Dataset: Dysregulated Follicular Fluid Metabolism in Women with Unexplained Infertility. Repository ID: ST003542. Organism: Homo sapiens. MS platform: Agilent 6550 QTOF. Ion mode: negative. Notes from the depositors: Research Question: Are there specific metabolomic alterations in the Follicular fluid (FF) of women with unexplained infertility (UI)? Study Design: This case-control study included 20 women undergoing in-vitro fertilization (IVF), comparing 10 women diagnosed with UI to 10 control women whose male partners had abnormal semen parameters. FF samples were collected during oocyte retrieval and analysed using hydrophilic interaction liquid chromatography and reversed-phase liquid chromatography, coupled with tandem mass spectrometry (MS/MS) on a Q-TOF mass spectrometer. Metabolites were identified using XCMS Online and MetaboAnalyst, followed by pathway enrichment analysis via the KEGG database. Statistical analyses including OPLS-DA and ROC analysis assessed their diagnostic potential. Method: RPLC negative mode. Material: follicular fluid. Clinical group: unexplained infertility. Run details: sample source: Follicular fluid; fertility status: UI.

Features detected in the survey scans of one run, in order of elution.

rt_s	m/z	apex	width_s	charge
1133	204.9525	7.8e2	10	-
1133	228.8449	7.0e2	10	-
1133	278.8784	4.8e2	35	-
1133	216.9863	4.5e2	23	-
1134	155.9038	3.5e2	9	-
1134	215.8654	3.2e2	10	-
1134	196.9419	2.8e2	9	-
1136	260.7775	9.3e2	12	-
1136	168.9867	5.2e2	8	-
1136	186.9116	3.1e2	13	-
1137	236.9247	7.0e2	12	-
1137	196.9218	4.7e2	11	-
1137	146.9828	3.3e2	11	-
1138	222.8397	8.0e2	63	-
1138	288.8708	5.1e2	17	-
1138	146.0215	4.5e2	9	-
1140	346.8844	1.3e3	198	-
1140	159.8414	8.8e2	15	-
1140	250.8974	7.5e2	23	-
1140	170.8771	6.3e2	10	-
1140	229.8691	4.5e2	45	-
1140	214.8530	4.4e2	8	-
1141	258.7601	8.0e2	31	-
1141	202.9134	7.2e2	21	-
1142	230.9822	7.1e2	29	-
1142	176.8327	6.9e2	56	-
1142	214.9215	6.8e2	36	-
1142	208.9788	5.0e2	20	-
1142	145.8795	4.4e2	20	-
1142	271.9036	4.3e2	10	-
1142	182.9836	3.1e2	6	-
1143	256.8185	6.6e2	45	-
1143	186.9949	6.4e2	6	-
1143	315.8268	6.1e2	43	-
1143	214.9941	4.9e2	19	-
1143	178.8548	4.4e2	7	-
1145	216.9184	8.1e2	29	-
1145	279.8516	6.3e2	71	-
1145	218.9803	5.6e2	12	-
1146	244.9811	4.5e2	22	-
1146	182.8564	3.8e2	7	-
1147	178.9732	9.8e2	28	-
1147	158.9165	8.9e2	46	-
1147	192.8815	6.1e2	20	-
1147	254.9816	4.7e2	12	-
1147	200.9950	4.3e2	13	-
1147	150.9771	3.3e2	8	-
1148	180.9702	1.7e3	57	-
1148	217.8455	9.4e2	80	-
1151	159.8428	6.8e2	21	-
1151	235.9278	4.7e2	46	-
1151	312.9017	4.5e2	16	-
1151	126.9987	3.6e2	15	-
1151	136.9812	3.5e2	13	-
1153	168.8287	7.7e2	9	-
1153	180.8537	7.0e2	27	-
1153	298.9022	4.2e2	11	-
1154	190.8877	5.6e2	16	-
1154	320.7366	4.1e2	31	-
1154	194.8769	3.9e2	10	-
1154	202.9159	3.7e2	8	-
1156	248.9191	6.2e2	37	-
1156	198.9941	3.7e2	16	-
1157	254.9337	1.7e3	148	-
1157	218.9258	1.3e3	87	-
1157	118.0268	9.2e2	32	-
1157	312.9059	6.6e2	9	-
1157	254.7663	5.6e2	10	-
1157	114.9295	3.8e2	8	-
1158	232.9260	1.0e3	35	-
1158	260.7816	9.6e2	39	-
1158	266.7944	6.2e2	7	-
1158	208.8401	5.1e2	14	-
1158	112.9199	4.3e2	14	-
1158	116.9477	4.2e2	24	-
1158	322.7342	3.6e2	7	-
1158	110.9221	3.4e2	17	-
1158	198.9974	3.0e2	11	-
1159	168.8313	8.3e2	54	-
1159	270.7927	7.6e2	27	-
1159	278.9363	4.5e2	27	-
1160	172.9240	1.3e3	10	-
1160	178.9544	6.8e2	29	-
1160	286.8731	5.8e2	12	-
1160	182.8554	5.2e2	22	-
1161	160.9120	1.1e3	45	-
1161	136.8598	4.4e2	20	-
1163	214.8506	5.6e2	33	-
1163	236.9744	4.3e2	15	-
1164	204.9857	8.3e2	52	-
1164	266.7978	6.8e2	10	-
1164	216.9166	6.5e2	15	-
1164	150.9784	3.8e2	8	-
1164	124.8870	3.7e2	10	-
1164	181.8932	3.6e2	8	-
1164	310.9095	3.6e2	22	-
1164	182.9829	3.3e2	13	-
1165	224.9906	6.2e2	26	-
1165	250.8973	6.0e2	23	-
1165	226.9882	4.5e2	17	-
1165	178.8539	4.3e2	20	-
1165	112.9173	3.8e2	11	-
1165	181.8341	3.7e2	19	-
1166	154.9480	1.4e3	10	-
1166	260.9245	6.3e2	48	-
1166	174.8578	5.3e2	8	-
1166	158.9778	3.3e2	11	-
1166	250.9929	3.0e2	11	-
1167	256.8178	5.9e2	54	-
1167	144.9883	3.3e2	10	-
1168	177.8405	9.1e2	100	-
1168	210.9438	8.0e2	72	-
1168	176.8321	5.0e2	10	-
1168	128.9937	3.9e2	14	-
1168	142.9113	3.7e2	7	-
1168	102.9533	3.4e2	10	-
1168	258.9772	3.4e2	15	-
1169	172.9211	1.4e3	18	-
1169	288.8703	4.7e2	23	-
1169	298.9007	3.9e2	12	-
1169	146.0208	3.9e2	10	-
1169	268.9806	3.8e2	13	-
1170	202.9879	3.1e2	8	-
1171	140.9141	1.1e3	77	-
1171	191.8131	3.4e2	10	-
1171	114.9312	2.9e2	9	-
1172	180.9841	1.0e3	7	-
1172	270.7953	6.2e2	5	-
1172	244.9784	3.1e2	8	-
1173	152.8785	7.5e2	8	-
1173	200.9532	5.6e2	25	-
1173	181.8925	5.3e2	8	-
1175	331.9142	7.9e2	128	-
1175	214.9205	7.2e2	16	-
1175	212.8517	6.5e2	12	-
1175	171.0165	5.9e2	29	-
1175	126.9003	5.4e2	32	-
1175	143.8637	4.4e2	12	-
1175	232.9821	3.8e2	7	-
1176	209.8292	5.5e2	35	-
1176	178.9889	5.4e2	10	-
1176	202.9139	5.4e2	30	-
1176	194.9844	5.2e2	43	-
1176	168.9854	4.4e2	9	-
1176	137.0211	4.1e2	12	-
1176	146.9831	4.0e2	36	-
1177	230.9841	6.8e2	14	-
1177	216.9855	6.3e2	9	-
1177	254.7649	6.2e2	32	-
1177	196.9808	5.7e2	23	-
1177	202.7989	5.5e2	48	-
1177	253.8224	5.2e2	50	-
1177	208.8411	4.3e2	28	-
1177	256.9475	3.5e2	11	-
1178	178.9740	1.1e3	35	-
1178	242.9823	8.9e2	103	-
1178	216.9183	6.4e2	10	-
1178	186.9947	4.3e2	7	-
1178	182.9831	4.1e2	8	-
1179	230.9009	4.7e2	9	-
1179	228.8454	4.6e2	22	-
1179	151.9161	3.3e2	20	-
1180	210.8387	5.3e2	17	-
1180	308.9920	4.3e2	24	-
1181	228.9554	7.1e2	12	-
1181	159.8565	5.9e2	7	-
1181	260.7780	5.6e2	11	-
1182	186.8691	7.7e2	45	-
1182	263.8462	5.0e2	43	-
1182	356.9133	4.7e2	63	-
1182	142.9137	2.8e2	6	-
1183	280.9788	4.1e2	13	-
1183	196.9389	4.1e2	12	-
1184	279.8518	5.7e2	50	-
1184	286.8711	5.2e2	10	-
1184	121.0262	4.4e2	15	-
1184	310.9091	3.8e2	17	-
1184	236.7940	3.1e2	7	-
1184	110.9223	3.0e2	11	-
1184	222.9971	3.0e2	11	-
1185	226.9912	4.0e2	12	-
1185	278.9334	3.9e2	6	-
1185	212.8519	3.9e2	9	-
1185	208.9781	3.5e2	7	-
1187	162.9982	5.8e2	8	-
1187	166.9890	4.0e2	25	-
1187	214.9940	3.6e2	11	-
1188	229.0050	3.5e2	12	-
1189	117.9251	7.1e2	12	-
1189	222.8395	6.9e2	52	-
1189	159.8520	6.9e2	6	-
1189	256.7640	6.5e2	14	-
1189	264.9858	6.4e2	87	-
1189	196.9257	3.6e2	8	-
1190	154.9478	1.1e3	7	-
1190	178.9532	7.2e2	12	-
1190	254.9821	6.8e2	27	-
1190	143.8637	4.5e2	6	-
1191	140.9526	5.0e2	30	-
1191	124.8882	4.4e2	11	-
